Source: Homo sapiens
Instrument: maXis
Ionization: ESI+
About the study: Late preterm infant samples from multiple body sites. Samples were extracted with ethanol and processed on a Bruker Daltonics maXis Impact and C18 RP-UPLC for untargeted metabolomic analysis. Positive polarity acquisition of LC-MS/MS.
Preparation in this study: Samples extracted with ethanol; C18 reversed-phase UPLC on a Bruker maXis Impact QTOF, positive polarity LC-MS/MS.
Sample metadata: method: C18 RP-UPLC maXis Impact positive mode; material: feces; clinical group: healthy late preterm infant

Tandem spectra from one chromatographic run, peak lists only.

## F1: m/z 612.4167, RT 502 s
612.4184 | 100
610.3441 | 3
609.9101 | 2
609.3466 | 8
563.3830 | 2
561.2465 | 2
447.2942 | 2
389.1684 | 2
365.1394 | 2
337.1153 | 2
317.1682 | 3
315.0905 | 2
283.2646 | 3
269.1339 | 2
267.1579 | 2
259.0369 | 2
233.1786 | 1
199.0055 | 1
180.9937 | 2
179.0706 | 2
175.1317 | 3
117.0920 | 3

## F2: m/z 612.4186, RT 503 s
612.4193 | 100
610.3435 | 3
609.9006 | 1
609.4212 | 2
609.3408 | 6
563.3785 | 1
561.2366 | 1
505.3363 | 2
447.2903 | 2
389.2498 | 1
331.2075 | 1
317.1711 | 2
315.0959 | 3
283.2607 | 2
269.1363 | 1
255.1588 | 1
237.0536 | 1
233.1742 | 1
180.9901 | 2
175.1335 | 1
117.0937 | 2
115.0749 | 1

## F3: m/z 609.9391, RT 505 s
608.4201 | 44
607.4069 | 71
606.8954 | 32
564.3869 | 24
447.2902 | 46
390.2550 | 23
389.2582 | 24
337.1023 | 51
331.2090 | 47
273.1714 | 25
215.1302 | 23
175.1332 | 49
157.1262 | 35
117.0908 | 100
115.0752 | 33

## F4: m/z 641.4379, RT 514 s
641.4392 | 100
639.4871 | 2
639.4206 | 2
638.9303 | 1
638.4251 | 2
563.3738 | 1
389.2556 | 2
337.1043 | 5
331.1985 | 1
326.2009 | 2
325.2015 | 4
175.1342 | 3
118.0978 | 1
117.0913 | 3
81.0323 | 1

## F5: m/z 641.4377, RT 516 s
641.4382 | 100
639.4381 | 2
639.3645 | 1
638.4286 | 1
621.4164 | 1
603.4207 | 1
563.3784 | 1
505.3386 | 1
448.2757 | 1
447.2906 | 2
389.2560 | 2
365.1397 | 1
337.1057 | 2
331.2182 | 1
331.1144 | 1
326.2072 | 1
325.2003 | 4
313.2012 | 1
297.2791 | 1
175.1325 | 2
117.0905 | 2
87.0462 | 1

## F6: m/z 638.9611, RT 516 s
637.4280 | 25
636.4040 | 21
635.4849 | 25
635.4044 | 20
563.3738 | 21
506.3344 | 20
505.3365 | 32
447.2942 | 43
389.2515 | 66
338.1082 | 23
337.1044 | 63
325.2005 | 100
291.2203 | 23
233.1776 | 21
186.1237 | 21
175.1331 | 53
157.1034 | 39
117.0925 | 66

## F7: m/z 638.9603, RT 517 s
637.4078 | 51
635.4890 | 24
563.3818 | 46
505.3368 | 55
448.2916 | 29
447.2913 | 43
390.2527 | 25
389.2509 | 61
371.2466 | 31
337.1055 | 66
325.2005 | 100
313.1960 | 42
303.1441 | 41
291.2190 | 30
255.1603 | 34
233.1761 | 40
175.1321 | 72
157.1039 | 37
140.0708 | 25
117.0903 | 67
87.0458 | 24
81.0729 | 23

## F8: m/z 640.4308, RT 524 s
640.4323 | 100
637.5128 | 4
637.4702 | 3
637.4197 | 2
637.3307 | 3
505.3287 | 2
353.1877 | 4
338.1063 | 3
337.1043 | 9
325.1980 | 12
305.1592 | 3
115.0746 | 4

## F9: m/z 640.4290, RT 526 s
640.4268 | 100
638.5269 | 6
638.4249 | 6
637.5019 | 6
637.4263 | 10
590.3876 | 5
338.1082 | 6
337.1045 | 15
326.2057 | 7
325.1991 | 21
283.2643 | 6

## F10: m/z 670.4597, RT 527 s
670.4606 | 100
668.5212 | 2
668.4634 | 1
668.3965 | 1
667.5251 | 3
667.4697 | 2
563.3792 | 1
506.3357 | 1
505.3318 | 2
447.3000 | 1
389.2492 | 2
365.1312 | 2
325.2000 | 2
311.2937 | 1
233.1782 | 1
186.1239 | 2
175.1339 | 1
157.1272 | 1
157.1056 | 2
117.0899 | 2

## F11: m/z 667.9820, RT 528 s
665.4994 | 41
665.4293 | 39
621.4272 | 27
563.3771 | 51
506.3467 | 20
505.3349 | 39
447.2935 | 49
429.2873 | 21
389.2513 | 36
365.1373 | 25
351.1329 | 23
337.1055 | 46
313.1974 | 24
255.1570 | 26
234.1791 | 34
233.1766 | 24
215.1429 | 31
186.1281 | 27
175.1350 | 100
157.1035 | 22
117.0927 | 93
99.0839 | 29

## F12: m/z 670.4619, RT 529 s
670.4609 | 100
668.5054 | 1
668.4306 | 1
667.5171 | 2
667.4708 | 1
667.3804 | 1
621.4182 | 1
563.3795 | 2
505.3344 | 1
447.2901 | 2
390.2621 | 1
389.2487 | 2
371.2431 | 1
365.1376 | 1
331.2092 | 1
325.2022 | 1
313.1996 | 1
175.1344 | 3
157.1048 | 1
117.0922 | 3
115.0763 | 1
99.0826 | 1

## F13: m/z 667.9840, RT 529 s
666.4543 | 22
665.5011 | 50
665.4386 | 40
621.4206 | 43
564.3860 | 27
563.3799 | 45
505.3380 | 44
447.2965 | 47
429.2844 | 17
389.2534 | 100
365.1353 | 17
337.1101 | 30
331.2115 | 17
325.2000 | 20
313.1935 | 21
233.1745 | 56
186.1225 | 37
175.1339 | 95
157.1049 | 23
117.0914 | 43
108.0866 | 18
99.0801 | 24

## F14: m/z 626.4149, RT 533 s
626.4163 | 10
624.0380 | 25
623.0348 | 100
622.0333 | 3
542.0189 | 4
541.0114 | 13
478.9897 | 4

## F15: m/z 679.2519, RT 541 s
366.1391 | 22
365.1357 | 100
338.1072 | 10
337.1047 | 47
175.1333 | 4
117.0912 | 6
108.0863 | 3

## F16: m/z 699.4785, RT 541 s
699.4789 | 100
697.4887 | 1
679.4608 | 1
622.4228 | 1
621.4211 | 2
564.3749 | 1
563.3716 | 1
506.3342 | 1
505.3374 | 3
448.2955 | 1
447.2923 | 2
445.2787 | 1
389.2496 | 3
371.2372 | 1
331.2042 | 1
313.1939 | 1
233.1732 | 1
186.1217 | 2
184.0740 | 1
175.1363 | 1
157.1037 | 2
117.0917 | 3

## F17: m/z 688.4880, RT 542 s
680.4649 | 16
679.4623 | 36
622.4229 | 18
621.4157 | 46
563.3793 | 40
506.3368 | 18
505.3350 | 51
448.2968 | 28
447.2938 | 74
389.2509 | 68
371.2412 | 18
331.2084 | 22
313.1960 | 24
233.1749 | 36
186.1231 | 22
175.1333 | 71
157.1207 | 25
157.1027 | 16
117.0911 | 100
115.0764 | 30
108.0865 | 16
99.0806 | 31

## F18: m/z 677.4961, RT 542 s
366.1392 | 22
365.1361 | 100
338.1078 | 8
337.1040 | 45
175.1336 | 6
157.1220 | 3
117.0915 | 7
115.0756 | 5
108.0854 | 4
87.0442 | 5

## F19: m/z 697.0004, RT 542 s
694.4590 | 23
693.4568 | 23
680.4604 | 28
679.4629 | 43
621.4194 | 50
563.3749 | 45
561.3658 | 23
505.3335 | 62
448.2948 | 20
447.2936 | 96
389.2529 | 57
371.2444 | 22
337.1042 | 28
331.2080 | 31
313.1967 | 29
233.1763 | 25
186.1251 | 66
175.1326 | 78
157.1183 | 26
117.0911 | 100
99.0801 | 20
87.0451 | 23

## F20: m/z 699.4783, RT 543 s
699.4791 | 100
697.4642 | 1
679.4559 | 1
622.4153 | 1
621.4200 | 2
563.3776 | 2
506.3337 | 1
505.3364 | 3
448.2971 | 1
447.2945 | 3
445.2797 | 1
389.2516 | 3
233.1765 | 1
215.1483 | 1
186.1244 | 1
184.0723 | 1
175.1344 | 2
157.1219 | 1
157.1034 | 1
117.0905 | 3
115.0757 | 1
99.0807 | 2

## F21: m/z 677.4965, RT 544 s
366.1396 | 17
365.1360 | 100
338.1084 | 10
337.1046 | 50
175.1329 | 4
157.1225 | 4
117.0907 | 8
115.0754 | 5
108.0868 | 6
99.0804 | 4
87.0455 | 4

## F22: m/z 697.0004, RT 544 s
694.4592 | 31
693.4610 | 35
679.4636 | 49
621.4136 | 87
564.3789 | 41
563.3782 | 75
506.3427 | 32
505.3361 | 86
487.3301 | 35
448.2931 | 46
447.2914 | 100
389.2513 | 77
337.1061 | 33
313.1982 | 52
233.1788 | 39
186.1233 | 74
175.1329 | 96
157.1046 | 49
117.0906 | 99
115.0750 | 70
99.0814 | 40
81.0315 | 33

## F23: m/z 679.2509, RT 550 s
367.1419 | 3
366.1389 | 22
365.1359 | 100
338.1083 | 10
337.1050 | 48

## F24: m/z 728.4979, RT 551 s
728.4993 | 100
726.8348 | 2
726.4973 | 2
726.1674 | 6
725.9870 | 1
725.8307 | 9
725.7727 | 1
725.4919 | 8
724.9644 | 3
679.4603 | 2
621.4219 | 2
563.3779 | 2
505.3353 | 2
447.2912 | 3
389.2531 | 2
233.1736 | 1
186.1243 | 2
184.0740 | 2
175.1311 | 3
157.1243 | 1
157.1034 | 2
117.0918 | 5

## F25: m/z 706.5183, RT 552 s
703.9606 | 6
703.5297 | 11
703.4615 | 9
702.9521 | 9
702.9101 | 4
367.2707 | 5
366.1376 | 15
365.1362 | 100
309.2244 | 4
291.2161 | 5
233.1761 | 12
184.0729 | 9
175.1317 | 24
166.1273 | 5
158.1276 | 4
157.1229 | 14
137.1067 | 7
117.0912 | 30
115.0761 | 12
108.0858 | 25
99.0813 | 11
87.0448 | 13

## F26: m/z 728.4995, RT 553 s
728.4995 | 100
726.8458 | 1
726.5072 | 1
726.1694 | 3
725.8342 | 6
725.5000 | 4
724.9662 | 1
679.4652 | 2
621.4156 | 2
564.3760 | 1
563.3774 | 3
505.3336 | 3
448.2954 | 1
447.2946 | 3
389.2519 | 3
331.2138 | 1
313.2004 | 1
215.1479 | 1
186.1247 | 2
175.1338 | 2
157.1057 | 1
117.0900 | 3

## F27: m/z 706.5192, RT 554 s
703.5243 | 6
703.4545 | 7
702.9537 | 8
425.3094 | 4
367.2732 | 5
366.1391 | 14
365.1357 | 100
309.2275 | 6
291.2165 | 6
233.1748 | 17
184.0722 | 6
175.1325 | 26
166.1272 | 10
157.1214 | 16
137.1070 | 10
117.0910 | 40
115.0748 | 16
108.0860 | 22
101.0966 | 5
99.0810 | 10
87.0446 | 19
79.0666 | 4

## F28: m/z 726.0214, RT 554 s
724.4608 | 35
680.4673 | 25
679.4604 | 42
621.4200 | 70
564.3774 | 21
563.3759 | 70
505.3345 | 78
448.2935 | 25
447.2939 | 89
389.2516 | 100
371.2397 | 23
331.2118 | 46
313.1973 | 29
244.1660 | 22
233.1757 | 42
215.1422 | 21
186.1233 | 39
175.1333 | 99
157.1045 | 30
117.0916 | 97
115.0733 | 29
99.0833 | 28

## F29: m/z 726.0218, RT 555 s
724.4650 | 41
723.3921 | 31
679.4637 | 46
622.4258 | 24
621.4209 | 42
563.3762 | 54
505.3332 | 80
448.2984 | 24
447.2938 | 100
389.2531 | 92
371.2412 | 30
337.1054 | 37
331.2076 | 40
313.1984 | 39
233.1746 | 43
215.1456 | 26
186.1241 | 52
175.1325 | 76
157.1037 | 40
117.0924 | 79
115.0758 | 37
99.0805 | 28

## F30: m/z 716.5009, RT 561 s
714.9819 | 12
714.4789 | 45
713.9744 | 80
713.4768 | 100
690.4682 | 4
679.4564 | 5
563.3818 | 7
505.3333 | 9
467.3024 | 5
447.2913 | 7
445.2819 | 8
438.7866 | 5
438.2813 | 6
389.2445 | 5
387.2346 | 6
337.1038 | 7
233.1743 | 4
175.1292 | 7
157.1257 | 6
117.0903 | 12
115.0749 | 9
108.0858 | 6

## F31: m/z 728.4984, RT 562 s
728.4975 | 100
726.9771 | 9
726.8435 | 12
726.4995 | 28
726.4216 | 5
726.1700 | 75
725.8338 | 73
725.4996 | 64
568.4974 | 6
550.4798 | 5
505.3346 | 5
503.3191 | 4
447.2964 | 5
445.3614 | 5
427.3593 | 9
389.2543 | 4
337.1056 | 6
203.1070 | 5
184.0766 | 5
165.0909 | 7
156.1032 | 5

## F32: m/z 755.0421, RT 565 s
737.5029 | 39
680.4605 | 19
679.4628 | 53
622.4254 | 22
621.4210 | 75
563.3777 | 55
506.3376 | 22
505.3339 | 92
448.2963 | 25
447.2928 | 95
445.2763 | 26
389.2515 | 57
331.2074 | 37
313.1984 | 30
233.1742 | 54
215.1459 | 23
186.1240 | 57
184.0732 | 37
175.1334 | 74
157.1052 | 55
117.0910 | 100
99.0810 | 25

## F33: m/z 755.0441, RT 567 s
737.5054 | 30
679.4592 | 49
622.4201 | 27
621.4210 | 57
563.3728 | 51
505.3348 | 78
448.2972 | 28
447.2920 | 83
389.2498 | 67
371.2406 | 21
331.2104 | 24
313.1986 | 24
233.1749 | 30
215.1459 | 25
186.1235 | 55
184.0741 | 48
175.1333 | 71
157.1216 | 52
157.1041 | 41
117.0912 | 100
115.0763 | 26
99.0808 | 27

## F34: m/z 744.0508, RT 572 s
742.4965 | 100
737.5017 | 8
679.4572 | 6
622.4224 | 5
621.4194 | 8
619.4033 | 6
563.3775 | 11
561.3616 | 5
505.3388 | 9
503.3189 | 9
447.2929 | 16
445.2790 | 11
389.2519 | 6
387.2401 | 9
311.1825 | 7
233.1740 | 6
231.1602 | 6
175.1342 | 12
157.1210 | 4
117.0902 | 13
115.0759 | 18
99.0810 | 6

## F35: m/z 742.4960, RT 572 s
742.4960 | 100
739.5784 | 3
737.5051 | 4
679.4631 | 5
622.4310 | 3
621.4132 | 4
563.3768 | 4
561.3615 | 3
505.3338 | 5
503.3201 | 3
447.2956 | 6
445.2803 | 9
389.2525 | 5
387.2367 | 4
313.1983 | 3
233.1749 | 4
186.1232 | 3
175.1323 | 7
157.1229 | 7
117.0906 | 5
115.0752 | 10
87.0440 | 4

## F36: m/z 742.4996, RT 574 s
742.5001 | 100
740.5854 | 2
739.5829 | 3
737.5027 | 3
679.4496 | 4
677.4451 | 2
563.3708 | 2
533.3269 | 2
505.3431 | 3
475.2868 | 3
447.2899 | 4
417.2456 | 4
389.2472 | 2
261.1706 | 2
255.1524 | 2
184.0724 | 4
115.0751 | 5
99.0851 | 2
87.0437 | 5

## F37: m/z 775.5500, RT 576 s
737.5038 | 34
680.4624 | 17
679.4565 | 46
622.4267 | 21
621.4193 | 56
564.3837 | 18
563.3774 | 54
506.3387 | 18
505.3343 | 72
447.2898 | 69
389.2511 | 73
331.2070 | 32
313.1985 | 18
233.1738 | 48
186.1236 | 39
175.1332 | 100
157.1197 | 28
157.1021 | 43
117.0912 | 89
115.0761 | 44
108.0855 | 18
99.0811 | 26

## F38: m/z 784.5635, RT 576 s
737.5002 | 38
680.4644 | 26
679.4573 | 41
621.4188 | 48
563.3754 | 76
506.3364 | 26
505.3346 | 64
447.2932 | 74
389.2503 | 74
331.2078 | 32
313.1963 | 28
233.1753 | 46
215.1444 | 26
186.1237 | 35
184.0738 | 26
175.1331 | 89
157.1204 | 39
157.1025 | 40
117.0915 | 100
115.0771 | 25
108.0867 | 29
99.0809 | 25

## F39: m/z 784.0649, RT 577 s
737.5026 | 38
680.4592 | 20
679.4604 | 49
622.4229 | 23
621.4186 | 45
563.3729 | 57
506.3404 | 25
505.3327 | 64
448.2967 | 26
447.2920 | 76
389.2518 | 51
331.2093 | 28
244.1662 | 19
233.1740 | 43
186.1240 | 33
175.1332 | 77
157.1217 | 31
157.1027 | 30
117.0907 | 100
115.0765 | 23
108.0860 | 18
99.0803 | 24

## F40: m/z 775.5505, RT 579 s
738.5116 | 19
737.5045 | 32
679.4610 | 50
622.4219 | 21
621.4186 | 58
563.3765 | 62
506.3394 | 20
505.3342 | 64
448.2975 | 17
447.2929 | 78
390.2516 | 17
389.2511 | 75
331.2097 | 23
313.1982 | 24
233.1739 | 38
186.1243 | 31
175.1327 | 64
157.1222 | 38
157.1035 | 28
117.0909 | 100
115.0757 | 40
99.0803 | 26

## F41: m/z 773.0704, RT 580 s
737.4998 | 39
679.4586 | 58
621.4199 | 68
564.3784 | 20
563.3762 | 67
561.3592 | 22
505.3349 | 75
503.3200 | 22
447.2922 | 98
445.2785 | 20
389.2506 | 60
387.2365 | 24
331.2069 | 26
313.1978 | 32
233.1742 | 32
186.1245 | 31
175.1322 | 74
157.1227 | 40
157.1030 | 28
117.0913 | 100
115.0753 | 52
99.0814 | 22

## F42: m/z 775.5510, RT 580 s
737.5024 | 35
679.4645 | 50
622.4186 | 20
621.4187 | 67
564.3820 | 23
563.3767 | 71
561.3613 | 21
505.3367 | 73
448.2963 | 20
447.2919 | 76
445.2793 | 24
389.2518 | 76
387.2345 | 20
313.1968 | 22
233.1741 | 36
186.1256 | 24
175.1329 | 76
157.1206 | 42
157.1049 | 44
117.0910 | 100
115.0756 | 56
99.0814 | 21

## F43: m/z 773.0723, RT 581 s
771.5190 | 79
737.5081 | 31
679.4608 | 36
621.4188 | 53
563.3782 | 61
561.3629 | 19
505.3337 | 53
503.3197 | 23
447.2926 | 90
445.2785 | 26
389.2510 | 71
387.2336 | 24
331.2086 | 31
313.1964 | 27
233.1749 | 37
186.1241 | 27
175.1333 | 64
157.1223 | 32
157.1032 | 34
117.0909 | 100
115.0761 | 72
99.0800 | 33

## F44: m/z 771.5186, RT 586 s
771.5175 | 100
737.5029 | 6
735.4868 | 3
679.4504 | 6
622.4067 | 3
564.3819 | 3
563.3721 | 3
533.3300 | 6
505.3347 | 3
475.2832 | 4
447.2972 | 5
417.2563 | 4
389.2498 | 5
233.1724 | 4
229.1405 | 3
157.1229 | 6
156.0935 | 3
115.0741 | 10
87.0440 | 6

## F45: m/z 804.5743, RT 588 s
802.8903 | 63
795.5430 | 24
737.5007 | 45
680.4652 | 34
679.4628 | 57
621.4179 | 50
564.3793 | 24
563.3750 | 82
505.3348 | 85
447.2928 | 100
390.2546 | 20
389.2509 | 84
331.2102 | 36
313.1976 | 27
291.2140 | 23
233.1750 | 56
186.1247 | 50
175.1329 | 90
157.1211 | 50
117.0909 | 90
115.0747 | 34
99.0810 | 25

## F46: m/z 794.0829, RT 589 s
554.3770 | 10
496.3306 | 13
467.3095 | 13
409.2677 | 12
367.2702 | 9
313.2734 | 11
309.2310 | 8
291.2181 | 12
251.1844 | 9
233.1762 | 37
215.1608 | 9
175.1327 | 93
173.1168 | 10
166.1268 | 22
157.1230 | 42
137.1068 | 27
117.0909 | 100
115.0758 | 39
108.0860 | 85
99.0811 | 32
97.0647 | 9
87.0446 | 39

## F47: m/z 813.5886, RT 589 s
796.5519 | 24
795.5450 | 51
738.5047 | 24
737.4977 | 57
680.4608 | 33
679.4621 | 59
622.4224 | 25
621.4182 | 88
564.3799 | 25
563.3758 | 100
505.3360 | 98
447.2938 | 100
389.2487 | 66
244.1649 | 26
233.1767 | 53
186.1245 | 61
175.1332 | 76
157.1219 | 45
157.1021 | 52
117.0911 | 83
115.0765 | 38
99.0802 | 30

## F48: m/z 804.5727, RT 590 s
802.8903 | 31
795.5479 | 25
737.5002 | 40
679.4603 | 50
621.4180 | 57
564.3801 | 21
563.3777 | 69
561.3621 | 18
505.3368 | 80
503.3192 | 19
447.2941 | 90
389.2527 | 75
331.2099 | 25
313.1988 | 19
233.1753 | 45
186.1238 | 32
175.1335 | 77
157.1224 | 45
157.1052 | 35
117.0906 | 100
115.0752 | 48
99.0808 | 30

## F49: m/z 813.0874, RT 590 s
795.5382 | 34
737.5050 | 54
680.4623 | 25
679.4603 | 50
622.4251 | 23
621.4168 | 70
564.3784 | 30
563.3759 | 57
505.3351 | 82
447.2921 | 91
389.2533 | 64
331.2080 | 35
313.1993 | 25
233.1743 | 60
215.1458 | 36
186.1236 | 52
175.1327 | 62
157.1210 | 46
157.1060 | 35
117.0913 | 100
115.0754 | 34
99.0813 | 24

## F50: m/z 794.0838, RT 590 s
496.3293 | 8
467.3130 | 9
425.3160 | 7
409.2664 | 8
367.2695 | 17
313.2755 | 7
309.2245 | 7
291.2159 | 16
233.1756 | 59
204.1562 | 8
176.1381 | 9
175.1326 | 75
166.1279 | 23
159.1389 | 9
157.1225 | 43
137.1067 | 40
117.0913 | 100
115.0765 | 32
108.0862 | 77
101.0978 | 14
99.0807 | 24
87.0440 | 35

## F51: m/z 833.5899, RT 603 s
830.0666 | 20
795.5416 | 28
738.5051 | 19
737.5032 | 37
679.4646 | 39
621.4156 | 42
563.3779 | 42
506.3382 | 22
505.3350 | 65
448.2943 | 19
447.2935 | 71
389.2517 | 47
331.2111 | 21
313.1990 | 19
233.1736 | 31
186.1242 | 34
175.1329 | 88
157.1203 | 29
157.1048 | 39
117.0912 | 100
115.0752 | 40
99.0810 | 32

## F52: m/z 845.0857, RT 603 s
845.0859 | 100
843.5777 | 11
795.5459 | 3
737.5012 | 5
679.4611 | 5
622.4171 | 2
621.4150 | 6
563.3760 | 5
505.3337 | 6
447.2960 | 5
390.2561 | 2
389.2491 | 5
313.1974 | 2
273.1907 | 2
233.1749 | 2
215.1454 | 2
186.1235 | 4
175.1329 | 4
157.1236 | 3
157.1032 | 2
117.0902 | 5
99.0797 | 2

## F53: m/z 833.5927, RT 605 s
830.5641 | 25
830.0607 | 39
795.5456 | 33
737.5040 | 36
679.4584 | 53
621.4178 | 65
563.3771 | 57
506.3340 | 21
505.3355 | 68
447.2925 | 66
390.2528 | 21
389.2487 | 65
331.2064 | 24
233.1737 | 56
186.1250 | 25
175.1323 | 87
157.1209 | 27
157.1037 | 35
117.0913 | 100
115.0762 | 41
108.0869 | 25
99.0808 | 33

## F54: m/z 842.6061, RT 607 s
795.5415 | 58
738.5092 | 32
737.5017 | 37
680.4645 | 30
679.4583 | 49
622.4193 | 33
621.4167 | 82
564.3804 | 28
563.3771 | 100
505.3330 | 80
503.3168 | 36
448.2982 | 44
447.2928 | 68
389.2515 | 41
331.2084 | 47
291.2141 | 40
233.1744 | 50
186.1235 | 70
175.1324 | 95
157.1205 | 48
157.1055 | 31
117.0911 | 94

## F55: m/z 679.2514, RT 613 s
367.1442 | 3
366.1385 | 24
365.1364 | 100
338.1088 | 9
337.1035 | 49

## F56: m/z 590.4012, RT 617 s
590.4016 | 100
563.3759 | 4
505.3382 | 6
447.2909 | 7
438.2905 | 5
409.2645 | 5
389.2520 | 8
365.1426 | 4
264.2654 | 4
261.1354 | 4
249.0597 | 5
247.0488 | 4
233.1101 | 6
232.1115 | 4
209.0335 | 4
204.0921 | 4
203.0928 | 6
175.0695 | 6
174.0724 | 10
155.0792 | 6
117.0923 | 4
115.0746 | 3

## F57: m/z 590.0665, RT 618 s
590.0655 | 100
563.3746 | 7
505.3404 | 11
447.2914 | 5
438.2875 | 4
389.2491 | 9
365.1497 | 6
337.1040 | 4
305.0913 | 5
290.1540 | 4
264.2699 | 4
261.1316 | 6
249.0614 | 6
247.0499 | 4
232.1144 | 11
209.0314 | 4
204.0890 | 5
203.0928 | 12
175.0690 | 4
174.0746 | 16
155.0788 | 7
117.0914 | 4

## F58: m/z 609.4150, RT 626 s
609.4137 | 100
597.3205 | 6
563.3770 | 12
505.3416 | 9
447.2940 | 12
438.2902 | 10
423.1928 | 5
389.2481 | 13
365.1454 | 5
262.1372 | 6
261.1363 | 6
251.0560 | 5
249.0638 | 10
232.1137 | 9
204.0902 | 7
203.0934 | 19
175.1341 | 8
175.0711 | 9
174.0718 | 23
155.0787 | 13
117.0920 | 11
99.0815 | 5

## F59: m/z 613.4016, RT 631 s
610.7528 | 21
610.4142 | 50
610.0808 | 100
609.7516 | 34
597.3157 | 16
563.3766 | 23
505.3309 | 11
447.3010 | 16
423.1867 | 11
367.1383 | 11
365.1418 | 11
307.0992 | 10
305.0902 | 14
261.1336 | 16
249.0604 | 25
247.0476 | 17
233.1115 | 10
232.1144 | 11
203.0922 | 30
191.0196 | 10
175.0706 | 12
174.0723 | 26

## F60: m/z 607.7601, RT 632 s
563.3781 | 24
505.3376 | 26
467.3108 | 25
447.2933 | 43
423.1956 | 21
409.2632 | 38
389.2538 | 40
313.1970 | 34
291.1533 | 26
261.1324 | 24
251.0550 | 23
232.1148 | 100
209.0340 | 23
204.0923 | 53
203.0935 | 66
175.1349 | 32
175.0696 | 36
174.0718 | 79
161.0816 | 23
155.0806 | 38
117.0908 | 40
99.0812 | 24
